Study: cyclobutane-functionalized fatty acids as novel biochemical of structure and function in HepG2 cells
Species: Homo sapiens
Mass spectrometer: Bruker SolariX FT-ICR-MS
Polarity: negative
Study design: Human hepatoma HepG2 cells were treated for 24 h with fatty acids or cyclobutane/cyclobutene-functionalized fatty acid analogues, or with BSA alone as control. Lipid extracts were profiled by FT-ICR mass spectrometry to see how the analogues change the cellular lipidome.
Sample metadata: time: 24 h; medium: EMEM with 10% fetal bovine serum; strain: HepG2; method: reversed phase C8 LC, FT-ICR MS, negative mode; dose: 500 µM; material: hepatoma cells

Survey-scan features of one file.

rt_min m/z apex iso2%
25.29 1630.018 2.1e5 -
25.31 863.541 2.5e6 14
25.31 246.178 8.4e5 -
25.31 1503.962 7.3e5 47
25.31 369.262 2.0e5 -
25.32 1525.973 2.3e5 -
25.32 738.534 1.5e5 -
25.34 832.489 2.1e5 -
25.35 764.505 1.8e7 12
25.35 1629.012 2.1e5 -
25.37 760.495 2.0e6 12
25.37 254.851 1.1e6 -
25.37 382.270 2.7e5 -
25.37 1656.035 1.9e5 -
25.37 806.555 1.6e5 -
25.38 1529.981 7.6e5 -
25.38 1454.958 2.4e5 -
25.40 1479.964 2.3e5 -
25.40 764.552 1.9e5 -
25.40 1525.031 1.6e5 -
25.41 612.481 2.4e5 -
25.41 1655.029 2.0e5 -
25.43 688.458 1.8e5 -
25.43 760.477 1.6e5 -
25.43 760.513 1.6e5 -
25.44 724.313 4.1e5 -
25.46 611.478 4.0e5 -
25.47 1066.635 1.2e6 22
25.47 637.492 4.9e5 -
25.49 786.528 1.5e5 -
25.50 1040.621 7.6e5 20
25.50 1480.968 2.1e5 -
25.50 1269.699 1.8e5 -
25.52 688.477 3.6e6 9
25.52 916.573 3.6e5 -
25.52 1403.946 2.1e5 -
25.52 1474.015 1.5e5 -
25.53 786.509 1.7e6 -
25.53 836.522 9.4e5 -
25.53 229.505 2.2e5 -
